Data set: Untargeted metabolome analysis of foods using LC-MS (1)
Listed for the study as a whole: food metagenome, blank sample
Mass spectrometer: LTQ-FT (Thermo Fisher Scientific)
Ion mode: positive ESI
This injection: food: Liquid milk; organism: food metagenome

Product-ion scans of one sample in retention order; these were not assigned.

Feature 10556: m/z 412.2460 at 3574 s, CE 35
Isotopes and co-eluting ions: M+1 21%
394.3071/100.0 184.0453/31.3

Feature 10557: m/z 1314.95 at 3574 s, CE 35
1296.1924/100.0 1288.8713/76.0 1294.0325/45.0
1083.6498/36.3 1264.3292/31.4 1280.1425/26.3
1274.6089/25.2 952.5267/21.1 1151.7153/16.2
1291.8948/15.3 1267.7390/14.5 1262.3203/13.3
1288.1128/12.7 1099.3020/12.7 1198.2571/12.6
1228.9331/10.2 1152.7263/10.1 1103.1123/9.3
1011.7449/9.3 727.9879/9.3 1227.1693/8.6
1242.2421/8.2

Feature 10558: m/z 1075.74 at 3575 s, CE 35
1033.8110/100.0 740.4023/61.0 396.4510/47.6
680.4847/34.2 498.4751/28.6 866.4659/27.7
467.3709/25.6 959.6611/16.4 953.0350/14.5
900.5591/12.1

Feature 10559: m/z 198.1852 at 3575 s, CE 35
97.0379/100.0 82.9888/64.6 106.8846/62.5
95.0552/40.5 180.0272/31.2 110.9201/31.0
128.0578/30.7 71.9959/29.3 114.0358/25.3
85.9368/24.9 121.0379/24.5 92.8976/21.3
135.1711/16.3 156.8315/13.9 169.9874/10.9
181.1395/10.8 156.1146/10.5 78.9152/10.3
81.9087/9.9 152.1090/9.9 163.1428/9.2
81.0533/8.1

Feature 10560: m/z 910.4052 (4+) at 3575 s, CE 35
1899.2804/100.0 1966.8942/72.1 1986.0658/65.0
1963.4729/37.0 1996.6422/32.3 1960.5017/30.4
1974.7502/22.8 1976.6725/20.0 1943.1752/16.4
1940.9237/15.7 1964.7889/13.8 1888.6078/13.6
1989.1575/11.3 1913.0333/11.0 1200.9301/10.1
1999.4808/9.7 954.3287/9.7 1982.3102/9.4
1287.0059/9.2 1816.7405/8.9 1425.8982/8.8
1962.3967/7.7

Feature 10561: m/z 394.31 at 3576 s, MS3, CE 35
335.2680/100.0 163.0988/5.8 199.0150/4.0
181.0189/3.7

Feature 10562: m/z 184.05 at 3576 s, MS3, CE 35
85.9509/100.0 124.9131/73.5 59.7537/18.7
166.0389/13.6 71.1534/9.8 55.6387/3.4

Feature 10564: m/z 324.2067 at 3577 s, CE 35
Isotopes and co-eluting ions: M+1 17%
268.1335/100.0

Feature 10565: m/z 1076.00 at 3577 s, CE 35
1056.8132/100.0 826.2485/61.0 1010.1537/59.9
712.7997/47.2 815.2086/45.2 584.7769/44.9
577.3591/34.2 477.5054/33.7 674.4849/28.8
1002.4856/28.7 1035.6394/25.8 443.6720/21.7
1058.4907/18.1 351.1715/11.8 742.3976/8.8
898.7822/8.0 859.6759/7.8

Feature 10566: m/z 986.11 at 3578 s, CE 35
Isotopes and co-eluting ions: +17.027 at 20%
942.4456/100.0 941.5634/76.5 900.3323/49.1
604.0844/23.3 864.7552/20.8 969.5087/20.1
516.9834/15.2 823.1122/15.2 794.3394/14.1
937.9231/13.2 787.5115/12.3 928.9685/12.2
805.9910/10.4 809.2706/9.6 393.8639/7.0
528.0715/6.3 615.9313/6.3 468.7793/5.9
837.7198/5.7 469.4168/5.4 753.2411/4.5
732.1200/3.8

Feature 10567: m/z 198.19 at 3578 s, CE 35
97.0207/100.0 121.0650/61.0 180.1223/44.8
106.9153/37.7 83.0424/34.1 142.0967/21.9
128.0974/21.7 92.9184/18.9 80.9718/18.8
99.9482/14.8 113.9594/13.6 95.0533/13.4
124.0466/10.8 156.1039/10.1 84.0130/8.3
140.1417/7.9 123.0430/7.5 162.8907/7.4
156.9670/7.3 109.0127/6.7 85.9069/5.7
134.9523/5.3

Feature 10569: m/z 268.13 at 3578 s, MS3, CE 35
212.1103/100.0 252.0884/5.7

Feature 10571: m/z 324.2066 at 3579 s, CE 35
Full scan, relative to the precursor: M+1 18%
268.1594/100.0

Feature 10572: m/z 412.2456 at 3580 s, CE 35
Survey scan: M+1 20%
395.3273/100.0 394.2788/43.8 184.0137/30.1
184.9479/7.8 301.2033/3.6

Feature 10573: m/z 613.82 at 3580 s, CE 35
376.8227/100.0 596.0786/81.0 594.0657/62.5
491.3973/60.4 472.5029/48.8 566.8712/46.6
261.1684/44.8 571.5480/43.1 400.0338/39.6
345.2332/36.3 367.4394/32.5 425.3338/28.6
575.0327/27.8 569.2020/27.7 595.2210/26.4
301.0547/22.2 387.4668/18.8 282.0753/17.6
577.4614/17.4 222.9880/16.5 381.2651/16.4
257.2556/14.7

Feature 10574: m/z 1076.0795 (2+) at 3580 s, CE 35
1999.3087/100.0 1989.2572/77.6 1991.5197/30.2
1994.8348/24.4 1996.1779/21.1 1992.2620/18.2
1990.2260/18.0 1967.2067/17.6 1951.2069/15.1
1924.4221/14.7 1151.7644/13.1 1913.2147/13.0
1997.0590/12.1 1979.7404/11.6 1942.2859/11.0
1034.0790/10.9 1963.3334/9.9 1169.1779/9.5
1107.0649/9.4 1975.0829/9.1 1974.0153/8.7
1987.8420/7.9

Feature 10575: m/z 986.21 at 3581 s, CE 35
957.8213/100.0 969.7512/91.7 966.3826/88.3
771.5286/55.6 940.7634/55.1 961.8442/51.3
946.8008/42.0 943.2407/36.9 495.4556/32.1
872.5361/27.5 725.9747/23.8 835.0649/20.7
792.0209/20.4 742.4135/20.1 897.1431/19.4
915.0375/19.2 967.3060/19.1 970.4766/18.0
849.2787/15.2 953.8480/15.2 865.0018/15.1
943.9705/14.0

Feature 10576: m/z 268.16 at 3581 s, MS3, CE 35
212.0495/100.0 252.1604/5.7

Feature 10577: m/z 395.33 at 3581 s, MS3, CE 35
336.1890/100.0 335.2462/37.6 377.4169/3.7

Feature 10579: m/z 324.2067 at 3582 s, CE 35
268.1241/100.0

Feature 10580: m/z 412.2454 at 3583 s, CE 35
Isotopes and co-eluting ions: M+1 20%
395.3026/100.0 184.0675/6.3 185.0223/5.9

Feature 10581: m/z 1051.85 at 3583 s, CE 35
1029.0759/100.0 490.9037/8.6 782.5833/7.1
1030.9749/4.8 293.9557/4.3 724.4127/3.2

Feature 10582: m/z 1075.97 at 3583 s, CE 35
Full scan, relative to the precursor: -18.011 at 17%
611.1356/100.0 898.9424/97.4 863.6226/96.9
742.4050/80.2 900.3546/78.3 1018.1204/59.9
983.4304/49.2 748.4175/42.1 995.6306/41.3
829.5479/27.2 750.8088/26.5 822.5903/25.8
577.0908/14.0 325.9726/10.9

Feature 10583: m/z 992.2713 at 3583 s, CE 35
908.9901/100.0 977.6985/78.3 975.0264/74.5
884.7057/24.1 856.7383/10.5 861.4888/8.3
666.3605/8.0 559.9801/7.4 911.8613/7.0
464.5055/6.8 981.8558/6.8 973.5034/6.5
910.1495/6.0 450.2725/3.6 990.5601/3.5

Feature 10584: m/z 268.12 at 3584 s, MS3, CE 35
212.1203/100.0 252.1561/7.7

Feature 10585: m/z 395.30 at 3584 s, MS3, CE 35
336.3271/100.0 335.1531/10.3 377.2552/7.4
349.6202/4.5 212.8818/3.8 295.1736/3.6

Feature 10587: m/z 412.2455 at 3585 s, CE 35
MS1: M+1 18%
395.3410/100.0 394.4698/30.5 184.0177/25.3
185.0411/8.7

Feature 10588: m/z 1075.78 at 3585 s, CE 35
1054.8088/100.0 897.4882/53.5 786.6273/49.8
1053.0837/47.9 685.3955/29.2 959.5598/23.0

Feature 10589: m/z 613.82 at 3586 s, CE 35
517.7062/100.0 413.2935/92.1 576.3065/60.7
451.1499/56.3 583.6982/51.8 525.2838/42.5
321.3109/41.2 577.2927/37.1 265.1738/30.9
415.2436/22.8 354.1765/14.9 269.3262/14.1

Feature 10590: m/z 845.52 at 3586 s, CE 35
814.7668/100.0 826.5833/90.7 840.7377/24.6
724.9730/19.3 732.3644/19.1 665.1852/16.6
748.3065/16.3 758.3307/12.5 415.2164/11.5
645.3900/8.9 746.9300/4.2 750.9053/3.5

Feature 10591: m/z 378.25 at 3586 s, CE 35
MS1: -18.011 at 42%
360.2389/100.0 361.1425/39.6 328.9824/33.2
174.8098/24.1 171.0953/23.8 342.8522/20.5
203.1535/19.9 179.0421/16.9 289.0287/15.3
127.1098/12.1 237.2176/11.6 287.8186/10.4
291.2977/10.4 314.9834/10.3 139.1705/9.0
187.1390/8.2 216.9446/7.7 197.2468/7.3
299.3398/6.9 121.1056/6.6 173.0899/6.6
162.8933/6.5

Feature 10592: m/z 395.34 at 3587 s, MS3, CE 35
336.1533/100.0 335.1854/23.2 377.0164/19.2
155.2903/10.9 200.1481/5.9 163.0193/5.7
124.9491/4.6 164.0498/3.6

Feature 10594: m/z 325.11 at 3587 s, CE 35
268.1606/100.0 269.2519/57.3 307.1931/7.0
289.0049/4.3

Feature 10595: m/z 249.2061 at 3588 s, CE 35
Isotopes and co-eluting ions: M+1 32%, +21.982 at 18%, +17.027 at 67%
172.8534/100.0 231.1178/30.7 159.0855/8.1
220.1803/4.6 117.0597/4.1 165.1938/3.3

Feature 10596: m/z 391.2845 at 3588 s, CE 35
149.0718/100.0 280.0301/54.0 375.3272/42.4
356.7302/42.3 149.9603/30.6 342.8297/27.5
166.9130/19.2 206.8521/15.6 185.1538/15.2
247.2759/14.3 229.1544/13.1 320.0416/12.9
125.1268/12.6 183.1925/11.3 160.7995/10.9
262.1574/10.9 325.1106/10.4 334.0910/9.7
154.9088/8.7 357.4034/8.2 328.9527/8.0
122.9223/7.6

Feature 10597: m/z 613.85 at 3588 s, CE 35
521.9733/100.0 252.9113/88.2 594.9934/55.4
437.4176/48.4 578.3024/40.8 330.2395/38.9
405.4810/38.4 408.9786/37.5 560.3859/34.5
542.4125/34.2 553.1683/23.2 596.3716/19.6
585.3178/14.2 577.1750/12.2

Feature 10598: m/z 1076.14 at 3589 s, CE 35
1037.2200/100.0 1039.9885/94.6 1052.9475/93.9
1044.9399/83.0 825.8938/80.6 991.2263/71.3
785.8051/60.0 968.7334/59.6 1020.3448/58.1
851.6382/50.0 864.3314/49.6 898.1354/45.2
1053.6228/44.3 1014.2793/43.4 1058.9102/43.3
792.0823/34.0 886.4069/30.2 689.0754/29.5
731.2067/28.4 969.6074/24.5 742.9379/24.4
829.4827/20.5

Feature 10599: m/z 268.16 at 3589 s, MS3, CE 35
212.0602/100.0 252.1290/5.6

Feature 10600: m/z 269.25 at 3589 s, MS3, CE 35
213.0432/100.0 211.9985/38.7 185.2820/13.4
253.2151/4.4 121.0486/3.3 240.3065/3.1

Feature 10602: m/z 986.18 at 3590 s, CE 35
956.7468/100.0 944.7587/92.4 865.1443/80.6
828.0421/44.3 942.4482/36.9 880.5671/35.1
943.6172/27.7 969.7092/27.3 742.8391/25.5
863.3190/23.4 917.9698/22.9 961.6876/21.2
897.8816/19.7 724.7751/17.7 729.3160/16.9
922.6174/14.1 945.9456/12.1 731.2136/11.7
807.5316/11.5 625.4062/10.8 447.3427/10.8
355.1342/9.9

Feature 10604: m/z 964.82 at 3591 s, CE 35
944.8962/100.0 947.6067/56.6 937.6765/56.0
944.0627/55.3 924.0773/35.7 847.0884/35.2
793.4610/28.9 742.2378/20.5 653.7865/14.3
697.7664/14.0 946.8410/10.7 609.4291/9.4
844.6034/8.8 863.6251/6.8

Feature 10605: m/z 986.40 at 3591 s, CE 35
923.6875/100.0 883.4456/91.4 742.4559/60.7
960.3003/42.4 651.9650/38.1 845.9583/33.4
367.6725/29.5 797.6758/21.8 959.6974/20.8
936.9663/19.3 340.0565/18.6 785.6162/18.1
705.4077/16.5 275.2038/11.0 442.3592/10.2
808.8455/7.9

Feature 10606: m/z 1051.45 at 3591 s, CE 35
1022.0028/100.0 980.3311/59.3 1018.7866/36.8
311.3564/25.3 331.3951/17.8 804.7181/5.9
457.9299/5.0

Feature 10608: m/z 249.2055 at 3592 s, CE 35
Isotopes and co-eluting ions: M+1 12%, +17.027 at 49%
172.8634/100.0 231.0829/17.6 116.9917/14.0
174.8895/12.9 208.0128/3.2

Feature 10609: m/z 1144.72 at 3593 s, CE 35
1111.1230/100.0 834.0975/55.2 1063.5728/35.3
1050.8606/26.0 1064.8187/18.7

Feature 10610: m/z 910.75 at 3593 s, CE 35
870.3233/100.0 742.4520/45.1 821.6457/34.6
730.0920/33.6 793.1755/32.4 856.1472/28.3
518.3112/15.4 723.8813/14.3 653.9287/10.6
755.2295/7.2 618.6971/6.7 823.7444/6.5
625.3327/6.2 673.0914/6.0 538.4753/4.9
331.8007/4.2 896.2936/3.7 721.3277/3.1

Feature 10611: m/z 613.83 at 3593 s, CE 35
533.4492/100.0 381.4564/76.6 343.3409/70.5
551.4914/70.3 372.7562/53.6 518.1067/41.8
594.2842/36.0 564.3568/21.7 595.5828/21.3
458.1676/15.6 593.0090/14.1

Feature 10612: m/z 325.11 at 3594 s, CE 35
268.1207/100.0 269.1917/73.9 307.2366/11.9
289.0300/5.9 212.0433/3.4

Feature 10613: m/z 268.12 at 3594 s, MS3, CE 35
212.1238/100.0 252.2049/6.8

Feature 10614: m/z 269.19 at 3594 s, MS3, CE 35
213.1783/100.0 212.2112/49.2 253.2785/5.6
120.9487/3.1

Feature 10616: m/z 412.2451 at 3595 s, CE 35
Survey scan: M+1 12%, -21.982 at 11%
394.3817/100.0 184.0417/32.3

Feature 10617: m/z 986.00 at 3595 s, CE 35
884.2145/100.0 969.6858/88.5 941.3068/86.1
754.8873/74.3 966.0027/74.3 885.2708/58.5
856.5477/56.4 733.5894/51.4 959.2671/49.0
726.0870/46.8 587.9680/28.2 743.2081/26.3
964.5215/25.2 908.9707/25.2 860.1747/24.7
864.4741/24.4 946.2734/22.6 567.9534/20.7
574.2770/20.7 946.9460/19.2 970.3549/18.7
781.5521/18.2

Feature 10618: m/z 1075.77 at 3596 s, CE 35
754.0580/100.0 625.5497/76.3 1014.6021/62.9
894.3761/56.5 688.3757/55.5 967.7991/47.2
901.6721/29.0 1031.8208/26.9 883.2367/25.8
962.1848/20.3

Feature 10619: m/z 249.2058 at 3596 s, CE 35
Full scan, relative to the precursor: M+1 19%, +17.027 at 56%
172.9134/100.0 114.8382/28.6 231.0397/12.1
116.9266/7.8 175.0313/5.4

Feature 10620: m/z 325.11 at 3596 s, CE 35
268.1633/100.0 269.1696/66.4 307.1184/12.8
289.0419/6.1 212.0450/3.0

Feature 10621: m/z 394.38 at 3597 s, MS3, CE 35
335.2906/100.0 199.1917/4.0

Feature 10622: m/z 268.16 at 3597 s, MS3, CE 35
212.0255/100.0 252.0961/5.3

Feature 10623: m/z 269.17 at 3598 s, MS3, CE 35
213.0897/100.0 212.1258/30.2 253.1886/8.0
121.0779/3.7

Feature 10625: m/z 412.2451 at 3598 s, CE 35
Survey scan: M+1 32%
394.2577/100.0 183.9909/25.3

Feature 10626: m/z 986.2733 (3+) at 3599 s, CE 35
1912.3850/100.0 1950.1974/88.9 1996.2313/87.2
1982.1354/84.6 1147.6241/80.6 1988.5177/79.4
942.5769/76.8 1997.3510/70.3 1920.9241/69.2
1994.0956/68.4 1969.8678/65.1 1020.4728/59.1
941.2834/57.9 1035.8578/57.5 1977.3619/52.4
1964.3639/52.1 1952.4026/51.6 1956.6995/49.8
1984.2411/48.8 1965.3038/46.3 1992.8186/46.1
1103.5667/41.0

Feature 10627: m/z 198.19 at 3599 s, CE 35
96.9809/100.0 121.1297/63.7 107.0221/45.8
93.0418/43.4 163.0749/41.9 80.8840/36.5
95.0006/34.0 139.0952/32.9 113.9353/26.8
125.1584/22.7 110.9904/21.9 100.0365/21.3
86.0114/20.1 127.9975/15.8 67.0225/14.2
70.9580/13.2 109.0722/12.5 181.0961/11.6
180.1825/11.4 157.0588/9.8 169.9305/9.2
71.9621/8.9

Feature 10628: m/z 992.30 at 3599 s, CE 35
908.4320/100.0 923.9752/34.8 967.9768/33.9
419.0193/22.3 948.4449/13.8 974.8035/13.6
685.8486/13.1 938.8033/13.1 977.0626/10.6
860.6332/10.1 926.1764/7.9 976.0500/7.8
978.1184/7.8 889.4510/7.8 452.4137/4.8
698.2266/4.7 429.4828/4.3 638.5961/4.1
876.1899/3.6

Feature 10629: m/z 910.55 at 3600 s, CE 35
643.3655/100.0 712.8238/97.0 855.2872/85.6
881.8730/71.5 898.4916/53.7 891.6386/51.4
778.3958/48.4 791.9228/43.0 550.5995/39.5
714.0859/36.6 781.9193/32.8 896.4241/32.7
755.7000/32.1 749.0812/26.5 743.9794/25.9
901.1484/24.6 880.2018/21.9 792.6137/17.7
814.7886/16.7 821.7771/16.3 838.7766/10.2
893.3494/6.1
